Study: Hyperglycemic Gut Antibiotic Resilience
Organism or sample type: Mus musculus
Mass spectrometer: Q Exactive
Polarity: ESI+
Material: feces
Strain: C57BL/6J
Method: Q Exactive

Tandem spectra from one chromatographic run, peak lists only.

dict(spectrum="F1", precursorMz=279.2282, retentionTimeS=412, msms=[(279.2274,13),(219.0537,100),(201.0435,54),(173.0488,13),(171.0335,4),(121.0992,4),(109.0996,6),(95.0842,14),(95.0478,4),(93.0687,6),(81.0687,16),(79.0530,3),(69.0690,4),(67.0534,12),(55.0537,4)])

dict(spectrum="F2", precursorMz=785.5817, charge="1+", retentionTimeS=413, msms=[(357.2732,100),(339.2632,11),(215.1765,7),(175.1456,5),(161.1300,7),(149.1303,6),(147.1147,8),(135.1148,9),(133.0993,7),(121.0995,9),(119.0839,8),(109.0997,7),(107.0840,10),(105.0683,6),(95.0842,14),(93.0685,7),(81.0687,13),(67.0533,6)])

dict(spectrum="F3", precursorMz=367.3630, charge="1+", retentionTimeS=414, msms=[(367.3633,73),(350.3353,7),(308.2906,3),(103.1214,6),(97.0999,4),(95.0842,6),(86.0951,100),(83.0843,6),(81.0687,4),(69.0689,14),(67.0534,3),(55.0536,5)])

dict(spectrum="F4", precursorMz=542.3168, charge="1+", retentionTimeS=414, msms=[(542.3160,25),(524.3070,7),(184.0708,100),(124.9981,26),(104.1055,94),(98.9829,4),(95.0839,3),(93.0686,3),(86.0952,57),(84.0794,5),(81.0687,4),(79.0532,3),(71.0720,5),(70.0641,3),(60.0801,18)])

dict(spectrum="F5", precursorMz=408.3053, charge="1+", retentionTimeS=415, msms=[(408.3005,13),(373.2680,49),(355.2577,100),(337.2472,27),(319.2356,8),(213.1605,10),(161.1301,7),(159.1144,11),(147.1148,9),(145.0992,10),(135.1149,7),(133.0993,9),(119.0837,11),(107.0841,11),(105.0685,10),(95.0842,12),(93.0686,13),(81.0688,9)])

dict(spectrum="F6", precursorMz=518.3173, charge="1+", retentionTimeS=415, msms=[(518.3163,32),(500.3043,8),(184.0708,90),(124.9980,28),(104.1055,100),(98.9828,3),(86.0952,53),(81.0688,4),(71.0721,5),(60.0801,17)])

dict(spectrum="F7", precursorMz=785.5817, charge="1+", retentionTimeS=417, msms=[(357.2734,100),(339.2634,11),(321.2526,5),(215.1761,9),(175.1461,6),(161.1301,7),(149.1304,6),(147.1148,9),(135.1149,10),(133.0994,8),(121.0995,8),(119.0839,9),(109.0997,10),(107.0840,11),(105.0684,7),(95.0841,14),(93.0687,9),(81.0687,15)])

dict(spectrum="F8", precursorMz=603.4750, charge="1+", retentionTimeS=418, msms=[(297.2382,94),(279.2279,100),(261.2178,21),(147.1147,14),(135.1149,14),(123.1152,19),(121.0995,23),(109.0998,33),(107.0841,20),(95.0842,61),(93.0685,25),(91.0529,13),(83.0843,14),(81.0687,82),(79.0531,13),(69.0689,23),(67.0534,47),(55.0538,16)])

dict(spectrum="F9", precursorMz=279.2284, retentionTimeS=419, msms=[(279.2270,14),(261.2176,5),(219.0538,100),(201.0435,55),(173.0491,14),(171.0338,4),(123.1152,4),(121.0995,4),(109.0995,8),(107.0842,4),(95.0842,17),(95.0479,4),(93.0685,4),(83.0844,3),(81.0687,18),(79.0531,5),(69.0689,5),(67.0534,17)])

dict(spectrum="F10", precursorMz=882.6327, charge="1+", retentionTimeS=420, msms=[(473.3202,100),(427.3129,16),(409.3027,21),(357.2737,73),(193.1561,32),(177.1613,24),(175.1460,32),(173.1296,16),(149.1305,18),(147.1147,20),(145.0996,13),(135.1145,13),(133.0992,14),(121.0995,16),(119.0841,19),(107.0840,14),(95.0844,26),(81.0688,12)])

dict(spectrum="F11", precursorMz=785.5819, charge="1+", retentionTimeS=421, msms=[(357.2735,100),(339.2639,13),(215.1769,10),(175.1457,7),(161.1302,7),(149.1303,7),(147.1148,8),(135.1150,11),(133.0991,9),(121.0998,9),(119.0834,7),(109.0998,9),(107.0843,11),(105.0684,7),(95.0844,12),(93.0686,8),(81.0688,13),(67.0534,7)])

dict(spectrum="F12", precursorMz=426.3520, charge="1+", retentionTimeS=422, msms=[(426.3516,54),(373.2682,4),(355.2579,9),(285.2384,13),(95.0842,4),(85.0272,100),(81.0688,3),(71.0846,3),(69.0691,3),(60.0801,12),(57.0693,4),(57.0329,3)])

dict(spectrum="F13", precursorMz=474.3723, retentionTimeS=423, msms=[(474.3723,59),(456.3029,6),(438.2939,15),(132.1002,12),(128.1051,5),(104.1055,100),(86.0951,5),(73.0274,6),(60.0801,11)])

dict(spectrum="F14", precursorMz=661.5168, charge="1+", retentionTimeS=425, msms=[(329.2632,19),(311.2523,14),(297.2382,75),(279.2279,100),(261.2169,23),(135.1152,14),(123.1151,21),(121.0994,24),(109.0996,35),(107.0840,16),(95.0842,60),(93.0686,27),(83.0843,14),(81.0687,70),(79.0533,17),(69.0690,26),(67.0534,51),(55.0537,18)])

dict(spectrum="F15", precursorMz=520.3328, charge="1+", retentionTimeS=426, msms=[(184.0708,100),(124.9981,22),(104.1056,3),(86.0952,34),(60.0801,7)])

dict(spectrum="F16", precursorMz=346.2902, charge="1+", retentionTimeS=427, msms=[(279.2280,51),(261.2170,32),(243.2071,12),(173.1147,15),(161.1301,12),(135.1150,12),(123.1152,23),(121.0996,23),(109.0998,52),(107.0840,18),(95.0842,84),(93.0686,23),(83.0844,14),(81.0687,100),(79.0530,16),(69.0690,23),(67.0534,75),(55.0537,16)])

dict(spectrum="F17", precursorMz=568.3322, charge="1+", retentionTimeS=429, msms=[(568.3312,23),(550.3213,7),(184.0708,91),(124.9981,31),(104.1055,100),(98.9828,5),(86.0952,57),(71.0720,5),(60.0801,16)])

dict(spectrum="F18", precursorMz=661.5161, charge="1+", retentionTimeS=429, msms=[(329.2636,17),(311.2520,12),(297.2383,69),(279.2279,100),(261.2180,20),(135.1147,14),(123.1151,16),(121.0995,16),(109.0996,33),(107.0840,13),(95.0842,48),(93.0687,18),(83.0845,12),(81.0687,62),(79.0531,14),(69.0689,17),(67.0534,45),(55.0538,11)])

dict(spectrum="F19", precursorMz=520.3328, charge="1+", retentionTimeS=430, msms=[(520.3301,3),(184.0707,100),(124.9981,18),(104.1055,5),(86.0952,30),(60.0801,6)])

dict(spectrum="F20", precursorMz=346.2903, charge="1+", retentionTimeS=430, msms=[(279.2277,52),(261.2178,22),(161.1305,14),(147.1149,14),(123.1149,26),(121.0991,18),(109.0997,49),(107.0840,16),(105.0686,13),(95.0842,77),(93.0686,23),(91.0530,15),(83.0843,19),(81.0687,100),(79.0531,24),(69.0689,27),(67.0534,74),(55.0538,15)])

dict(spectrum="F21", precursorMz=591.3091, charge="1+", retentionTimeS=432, msms=[(591.3049,9),(467.2316,11),(466.2274,20),(303.1658,25),(301.1504,100),(299.1354,21),(273.1563,15),(242.1379,4),(227.1154,3),(214.1434,4),(180.0993,49),(138.0891,3),(124.0741,9),(120.0791,4)])

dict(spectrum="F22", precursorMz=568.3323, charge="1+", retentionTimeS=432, msms=[(568.3316,27),(550.3203,7),(184.0708,98),(124.9981,30),(104.1055,100),(98.9827,5),(86.0952,53),(71.0718,6),(60.0801,18)])

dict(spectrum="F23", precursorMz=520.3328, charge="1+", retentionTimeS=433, msms=[(520.3323,35),(502.3218,8),(184.0708,94),(124.9982,27),(104.1055,100),(86.0952,52),(71.0720,6),(67.0534,3),(60.0801,16)])

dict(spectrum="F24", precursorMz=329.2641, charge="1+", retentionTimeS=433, msms=[(279.2278,65),(261.2170,22),(243.2079,11),(135.1148,14),(123.1152,25),(121.0996,21),(109.0997,43),(107.0841,15),(105.0684,12),(95.0842,82),(93.0686,25),(91.0532,10),(83.0844,14),(81.0687,100),(79.0531,21),(69.0690,25),(67.0534,69),(55.0537,20)])

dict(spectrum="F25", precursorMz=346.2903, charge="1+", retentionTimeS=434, msms=[(279.2281,47),(261.2172,26),(243.2072,12),(135.1149,14),(123.1149,26),(121.0995,20),(109.0998,58),(107.0839,23),(105.0684,14),(95.0842,82),(93.0687,24),(91.0526,11),(83.0843,13),(81.0687,100),(79.0531,20),(69.0690,21),(67.0534,85),(55.0538,23)])

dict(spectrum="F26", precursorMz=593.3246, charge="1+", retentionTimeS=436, msms=[(593.3212,6),(467.2322,5),(305.1817,5),(302.1540,4),(301.1504,100),(299.1351,4),(273.1559,11),(259.1405,3),(242.1377,4),(241.1298,3),(214.1436,3),(180.0994,56),(120.0791,4)])

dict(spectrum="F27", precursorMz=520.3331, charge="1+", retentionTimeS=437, msms=[(520.3323,33),(502.3218,7),(184.0708,98),(124.9981,27),(104.1055,100),(98.9828,3),(86.0952,53),(81.0686,3),(71.0720,5),(67.0532,3),(60.0801,17)])

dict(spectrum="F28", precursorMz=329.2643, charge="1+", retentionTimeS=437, msms=[(279.2276,69),(261.2174,26),(161.1305,12),(135.1149,15),(123.1152,19),(121.0995,23),(119.0837,13),(109.0997,51),(107.0840,24),(97.0998,14),(95.0842,91),(93.0686,29),(83.0844,16),(81.0687,100),(79.0531,21),(69.0689,29),(67.0534,72),(55.0537,21)])

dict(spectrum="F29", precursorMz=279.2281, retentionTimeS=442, msms=[(279.2275,32),(261.2175,9),(219.0537,100),(201.0435,58),(173.0489,13),(135.1148,6),(123.1153,6),(121.0996,9),(109.0997,14),(107.0841,7),(95.0841,32),(95.0478,6),(93.0685,10),(81.0687,34),(79.0531,10),(69.0689,7),(67.0534,27),(55.0537,6)])

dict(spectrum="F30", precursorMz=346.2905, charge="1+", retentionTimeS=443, msms=[(279.2281,52),(261.2177,15),(173.1147,12),(147.1145,14),(123.1149,26),(121.0994,24),(119.0840,14),(109.0997,43),(107.0837,15),(95.0842,79),(93.0686,23),(85.0636,15),(83.0845,15),(81.0688,100),(79.0532,13),(69.0689,18),(67.0534,60),(55.0537,17)])

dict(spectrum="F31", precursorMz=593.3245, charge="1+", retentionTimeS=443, msms=[(593.3248,10),(468.2347,5),(467.2318,5),(344.1693,11),(343.1602,5),(305.1814,4),(302.1532,6),(301.1502,100),(299.1349,4),(285.1568,3),(273.1555,9),(259.1402,3),(242.1373,3),(214.1441,3),(180.0994,49),(120.0791,4),(70.0643,5),(55.0537,3)])

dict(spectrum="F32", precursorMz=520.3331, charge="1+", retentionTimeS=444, msms=[(520.3322,32),(502.3220,9),(184.0708,100),(124.9981,25),(104.1055,93),(98.9826,3),(86.0952,50),(81.0687,4),(71.0720,4),(60.0801,14)])

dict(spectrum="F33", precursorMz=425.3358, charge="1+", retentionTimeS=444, msms=[(425.3304,17),(205.1202,12),(191.1041,14),(189.1243,12),(165.0888,100),(151.0733,23),(149.0938,19),(137.0945,9),(123.1151,12),(109.0995,20),(105.0685,8),(95.0843,33),(93.0685,11),(83.0843,10),(81.0688,33),(69.0689,23),(67.0534,19),(55.0538,9)])

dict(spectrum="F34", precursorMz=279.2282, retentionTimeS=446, msms=[(279.2276,17),(261.2179,4),(219.0537,100),(201.0435,51),(173.0490,14),(171.0333,4),(123.1151,4),(121.0997,4),(109.0998,8),(107.0840,3),(95.0842,15),(95.0479,5),(93.0686,4),(81.0687,17),(79.0531,4),(69.0689,4),(67.0533,14)])

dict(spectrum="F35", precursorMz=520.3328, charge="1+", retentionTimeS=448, msms=[(520.3307,30),(502.3221,7),(184.0707,100),(124.9980,26),(104.1054,91),(98.9826,4),(95.0842,3),(86.0951,50),(81.0686,4),(71.0719,5),(67.0533,3),(60.0801,15)])

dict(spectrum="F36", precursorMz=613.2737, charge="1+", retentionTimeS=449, msms=[(516.2920,16),(498.2807,37),(480.2708,51),(462.2604,100),(337.2475,34),(319.2372,18),(227.1398,17),(209.1297,22),(208.0611,12),(199.1453,14),(185.1297,10),(159.1148,14),(157.0988,13),(145.0992,12),(133.0993,10),(126.0202,70),(119.0839,10),(95.0842,10)])

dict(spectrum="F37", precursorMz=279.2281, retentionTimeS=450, msms=[(279.2275,14),(261.2181,4),(219.0538,100),(201.0436,48),(173.0490,11),(171.0334,4),(149.0212,6),(121.0996,4),(109.0996,5),(107.0841,4),(95.0842,13),(95.0479,5),(93.0686,5),(81.0687,15),(79.0531,4),(67.0534,12)])

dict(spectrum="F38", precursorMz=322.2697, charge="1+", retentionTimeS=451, msms=[(322.2714,10),(261.2175,5),(123.1150,3),(121.0995,5),(109.0996,6),(107.0839,6),(105.0684,4),(95.0841,10),(93.0686,11),(91.0531,3),(81.0688,17),(79.0531,10),(69.0689,4),(67.0533,15),(62.0593,100),(55.0537,5)])

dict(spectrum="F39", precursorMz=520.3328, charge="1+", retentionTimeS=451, msms=[(520.3319,34),(502.3223,7),(184.0708,94),(124.9980,27),(104.1055,100),(98.9827,4),(86.0952,50),(81.0687,4),(71.0720,5),(67.0533,3),(60.0801,15)])

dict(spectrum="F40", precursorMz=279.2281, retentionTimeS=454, msms=[(279.2273,10),(219.0539,100),(201.0436,56),(173.0490,14),(171.0335,4),(149.0213,37),(109.0998,5),(95.0842,10),(95.0478,5),(93.0687,4),(81.0688,10),(69.0689,3),(67.0534,10)])

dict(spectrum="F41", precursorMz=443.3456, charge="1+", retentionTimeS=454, msms=[(425.3369,5),(205.1194,7),(191.1032,5),(165.0887,100),(151.0730,6),(149.0941,7),(137.0943,10),(123.1151,6),(119.0838,7),(109.0998,14),(107.0840,4),(95.0841,12),(93.0686,5),(83.0843,5),(81.0687,16),(69.0690,12),(67.0534,7),(55.0536,5)])

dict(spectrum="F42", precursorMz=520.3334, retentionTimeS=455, msms=[(520.3326,28),(502.3185,6),(457.3371,5),(184.0708,86),(124.9980,25),(104.1055,100),(98.9827,4),(86.0952,51),(81.0689,4),(71.0719,5),(70.0642,21),(67.0534,4),(60.0801,16)])

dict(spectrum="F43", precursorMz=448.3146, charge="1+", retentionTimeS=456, msms=[(448.3123,6),(171.1143,5),(143.0836,5),(133.0992,5),(131.0838,11),(129.0683,7),(122.0947,31),(120.0790,5),(119.0838,8),(117.0683,8),(107.0842,6),(105.0685,100),(95.0842,5),(93.0685,9),(91.0530,17),(81.0687,7),(79.0531,15),(67.0533,10)])

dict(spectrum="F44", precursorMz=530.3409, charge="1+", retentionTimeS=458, msms=[(189.1095,13),(171.0993,16),(153.0890,7),(149.0940,21),(147.0784,5),(133.0994,100),(111.0789,6),(105.0684,7),(93.0687,6),(91.0530,19),(85.0636,8),(85.0271,5),(84.0795,8),(81.0687,8),(79.0531,6),(69.0690,6),(57.0693,11),(55.0537,5)])

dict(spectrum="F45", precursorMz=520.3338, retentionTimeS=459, msms=[(520.3316,27),(502.3224,7),(457.3336,4),(184.0708,100),(124.9981,26),(104.1055,89),(95.0840,4),(86.0952,47),(81.0688,5),(71.0719,3),(70.0642,16),(67.0533,4),(60.0801,12)])

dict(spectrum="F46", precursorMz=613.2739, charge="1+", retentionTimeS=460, msms=[(516.2919,19),(498.2814,39),(480.2705,47),(462.2606,100),(337.2476,30),(319.2371,21),(227.1402,17),(213.1602,11),(209.1297,22),(208.0608,14),(185.1300,11),(171.1140,11),(159.1143,12),(126.0202,69),(119.0840,11),(107.0841,12),(105.0684,12),(81.0687,12)])

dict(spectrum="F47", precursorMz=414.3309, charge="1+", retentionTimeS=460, msms=[(414.3299,20),(145.0992,14),(143.0833,11),(133.0995,10),(131.0838,23),(129.0681,12),(119.0839,16),(117.0682,15),(107.0840,11),(105.0684,26),(93.0686,23),(91.0529,37),(88.1108,100),(81.0688,19),(79.0531,31),(71.0845,30),(69.0689,10),(67.0534,20)])

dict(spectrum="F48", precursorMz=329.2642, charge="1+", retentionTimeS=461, msms=[(279.2274,62),(261.2175,25),(243.2072,11),(135.1148,13),(123.1152,22),(121.0994,25),(119.0839,13),(109.0997,46),(107.0839,20),(97.0998,11),(95.0842,84),(93.0686,32),(83.0843,13),(81.0687,100),(79.0530,16),(69.0689,29),(67.0534,62),(55.0537,22)])

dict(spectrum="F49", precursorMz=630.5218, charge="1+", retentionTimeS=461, msms=[(567.4545,26),(315.2480,18),(297.2385,80),(279.2278,100),(271.2231,16),(261.2169,26),(253.2120,34),(235.2023,22),(123.1149,17),(109.0996,23),(105.0683,13),(95.0842,34),(93.0686,11),(84.0793,13),(81.0688,43),(69.0689,12),(67.0533,25),(55.0537,13)])

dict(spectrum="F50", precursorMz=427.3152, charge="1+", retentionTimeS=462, msms=[(427.3116,5),(409.3019,4),(205.1196,11),(191.1040,27),(177.0886,6),(165.0887,5),(151.0733,100),(135.1148,6),(123.0786,10),(121.0994,3),(109.0996,7),(107.0841,4),(95.0841,12),(93.0685,6),(81.0687,8),(69.0690,4),(67.0534,5)])

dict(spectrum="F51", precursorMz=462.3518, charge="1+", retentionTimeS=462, msms=[(427.3167,4),(209.1274,4),(205.1194,16),(191.1039,27),(177.0887,6),(165.0885,12),(151.0733,100),(135.1148,8),(126.0204,6),(123.0787,7),(109.0999,7),(107.0842,6),(105.0686,6),(95.0842,14),(93.0685,5),(81.0687,12),(79.0531,4),(67.0534,6)])

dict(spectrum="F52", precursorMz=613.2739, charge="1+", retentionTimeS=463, msms=[(516.2933,15),(498.2812,34),(480.2711,51),(462.2602,100),(337.2472,31),(319.2365,21),(227.1403,16),(209.1295,25),(208.0609,16),(199.1459,12),(185.1298,11),(157.0994,14),(145.0996,12),(126.0202,67),(119.0839,11),(107.0840,13),(95.0842,11),(81.0687,11)])

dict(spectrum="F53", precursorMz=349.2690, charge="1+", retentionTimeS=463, msms=[(349.2685,100),(293.2067,7),(179.1405,76),(151.1093,3),(135.0785,4),(123.0788,36),(121.0993,3),(109.0997,3),(109.0633,15),(107.0840,4),(95.0840,6),(93.0686,4),(81.0688,7),(71.0845,3),(69.0688,5),(67.0534,5),(57.0694,5),(55.0537,3)])

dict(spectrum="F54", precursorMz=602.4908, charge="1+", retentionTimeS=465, msms=[(567.4551,34),(297.2383,63),(279.2278,91),(261.2174,19),(135.1149,25),(123.1151,24),(121.0995,26),(109.0997,44),(107.0841,24),(97.0998,25),(95.0842,89),(93.0686,34),(83.0843,27),(81.0687,100),(79.0532,20),(69.0690,41),(67.0534,61),(55.0538,27)])

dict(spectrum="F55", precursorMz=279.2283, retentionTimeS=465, msms=[(279.2269,12),(261.2172,4),(219.0538,100),(201.0435,60),(173.0490,15),(171.0338,4),(149.0213,12),(109.0996,5),(107.0839,3),(95.0842,12),(95.0477,6),(93.0686,4),(81.0687,12),(79.0532,3),(69.0691,3),(67.0534,11),(55.0537,3)])

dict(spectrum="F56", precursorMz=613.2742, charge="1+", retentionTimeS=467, msms=[(516.2914,19),(498.2820,45),(480.2707,51),(462.2605,100),(337.2475,36),(319.2371,17),(227.1397,13),(209.1295,22),(208.0611,12),(199.1452,13),(159.1148,15),(157.0993,10),(145.0994,11),(126.0202,70),(107.0842,11),(105.0685,10),(95.0841,10),(81.0688,11)])

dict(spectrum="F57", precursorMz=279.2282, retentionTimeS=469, msms=[(279.2275,19),(261.2180,5),(219.0538,100),(201.0435,53),(173.0491,13),(171.0335,4),(149.0213,8),(121.0996,7),(109.0998,8),(107.0842,4),(95.0842,18),(95.0478,4),(93.0686,7),(81.0688,19),(79.0530,6),(69.0690,5),(67.0534,16),(55.0537,5)])

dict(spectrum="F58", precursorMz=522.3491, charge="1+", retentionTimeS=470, msms=[(522.3479,30),(504.3374,7),(184.0708,100),(124.9981,28),(104.1055,95),(98.9827,5),(95.0842,3),(86.0952,50),(71.0719,4),(69.0691,3),(60.0801,14)])

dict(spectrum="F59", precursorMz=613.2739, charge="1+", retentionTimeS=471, msms=[(516.2921,18),(498.2811,46),(480.2704,62),(462.2607,100),(337.2480,34),(319.2371,20),(227.1398,15),(209.1296,24),(208.0609,14),(199.1449,13),(159.1151,13),(157.0991,13),(145.0993,13),(126.0203,68),(107.0841,11),(105.0685,16),(95.0842,13),(84.0796,58)])

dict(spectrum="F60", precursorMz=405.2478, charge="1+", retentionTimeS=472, msms=[(405.2474,100),(390.2196,43),(389.2167,24),(349.1857,93),(347.1696,11),(334.1603,7),(333.1550,26),(332.1598,21),(305.1245,4),(304.1296,13),(218.1508,5),(216.1342,7),(203.1147,38),(202.1194,11),(188.1046,21),(188.0911,16),(186.0893,7),(173.0815,14)])

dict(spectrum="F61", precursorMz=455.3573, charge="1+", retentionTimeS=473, msms=[(455.3575,16),(145.1315,75),(131.0839,6),(128.1052,50),(119.0839,7),(117.0682,6),(107.0842,5),(105.0684,8),(95.0842,6),(93.0685,10),(91.0531,15),(86.0952,100),(81.0688,9),(79.0531,12),(72.0434,16),(69.0689,16),(67.0534,11),(60.0437,6)])

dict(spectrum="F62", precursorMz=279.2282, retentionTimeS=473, msms=[(279.2273,23),(261.2176,6),(219.0538,100),(201.0436,55),(173.0490,14),(149.0215,7),(123.1150,4),(121.0994,7),(109.0997,9),(107.0844,5),(95.0842,20),(95.0479,4),(93.0687,8),(81.0688,22),(79.0531,8),(69.0691,7),(67.0534,19),(55.0537,5)])

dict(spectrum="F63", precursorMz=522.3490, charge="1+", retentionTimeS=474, msms=[(522.3475,35),(504.3388,8),(184.0708,97),(124.9982,27),(104.1055,100),(98.9828,4),(86.0952,57),(81.0688,3),(71.0721,6),(69.0690,4),(60.0801,19),(55.0537,3)])

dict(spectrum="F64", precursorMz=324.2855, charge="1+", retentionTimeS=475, msms=[(324.2853,16),(307.2581,3),(306.2749,3),(264.2648,3),(109.0995,5),(95.0842,12),(93.0686,4),(81.0688,13),(79.0531,4),(69.0690,5),(67.0534,14),(62.0594,100),(55.0537,5)])

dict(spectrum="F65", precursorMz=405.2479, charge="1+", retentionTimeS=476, msms=[(405.2475,100),(390.2203,45),(389.2169,16),(359.1716,5),(349.1858,83),(347.1693,10),(334.1623,10),(333.1550,26),(332.1595,19),(304.1274,16),(216.1351,6),(203.1147,38),(202.1195,10),(188.1066,16),(188.0895,15),(186.0888,6),(173.0813,11),(105.0682,6)])

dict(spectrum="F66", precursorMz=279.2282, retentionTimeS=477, msms=[(279.2274,17),(261.2174,5),(219.0538,100),(201.0436,54),(173.0491,12),(149.0211,7),(135.1151,4),(121.0993,4),(109.0998,7),(107.0842,4),(95.0842,16),(95.0479,5),(93.0685,6),(81.0687,19),(79.0531,5),(69.0690,5),(67.0534,15),(55.0537,4)])

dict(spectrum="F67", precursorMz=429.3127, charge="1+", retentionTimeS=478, msms=[(429.3124,100),(411.3545,3),(189.1251,3),(177.0884,3),(151.0735,5),(149.0944,6),(145.1317,3),(128.1046,3),(115.0350,17),(107.0837,2),(106.0847,5),(105.0684,3),(100.0750,2),(93.0688,3),(88.0743,5),(86.0953,14),(84.0797,2),(81.0688,4)])

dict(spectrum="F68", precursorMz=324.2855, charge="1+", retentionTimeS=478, msms=[(324.2849,17),(306.2740,4),(264.2655,4),(109.0999,4),(95.0842,11),(83.0844,3),(81.0688,13),(79.0531,3),(69.0690,7),(67.0534,13),(62.0594,100),(55.0538,4)])

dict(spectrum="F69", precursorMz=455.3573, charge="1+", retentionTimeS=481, msms=[(455.3574,12),(314.2739,21),(165.0886,16),(155.0083,10),(145.1315,64),(128.1052,47),(119.0839,8),(107.0840,12),(105.0684,10),(95.0842,19),(93.0687,9),(91.0529,17),(86.0952,100),(81.0688,18),(79.0531,9),(72.0434,12),(69.0690,17),(67.0533,17)])

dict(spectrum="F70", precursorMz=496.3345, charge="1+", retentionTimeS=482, msms=[(496.3322,21),(478.3211,6),(184.0709,100),(173.0184,5),(155.0084,24),(124.9982,23),(104.1056,56),(98.9828,29),(95.0842,5),(86.0952,39),(81.0687,4),(71.0719,4),(67.0533,3),(60.0802,11),(58.0645,4),(57.0694,3)])

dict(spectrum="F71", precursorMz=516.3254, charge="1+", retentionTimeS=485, msms=[(337.1965,5),(189.1095,22),(171.0992,21),(153.0888,8),(149.0941,30),(133.0993,100),(127.0738,7),(111.0789,9),(91.0529,20),(86.0953,5),(85.0636,14),(85.0273,5),(81.0689,6),(79.0532,5),(69.0690,8),(69.0326,5),(57.0693,12),(57.0329,5)])

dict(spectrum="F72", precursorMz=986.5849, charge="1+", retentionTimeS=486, msms=[(485.2820,11),(337.1951,8),(189.1095,15),(171.0990,13),(153.0889,7),(149.0940,26),(133.0993,100),(127.0737,7),(111.0789,8),(105.0688,6),(91.0529,22),(85.0635,8),(81.0686,5),(79.0532,6),(69.0690,5),(57.0694,9),(57.0329,4),(55.0537,4)])

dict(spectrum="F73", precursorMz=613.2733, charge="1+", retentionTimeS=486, msms=[(516.2937,20),(498.2809,46),(480.2723,57),(462.2608,100),(337.2480,39),(319.2370,16),(227.1399,17),(209.1298,21),(159.1148,15),(145.0990,17),(126.0203,73),(107.0841,17),(105.0686,17),(95.0843,29),(93.0686,19),(84.0795,17),(81.0686,32),(67.0535,21)])

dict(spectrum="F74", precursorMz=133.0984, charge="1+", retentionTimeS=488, msms=[(133.0993,32),(105.0685,24),(104.0607,14),(91.0530,100)])
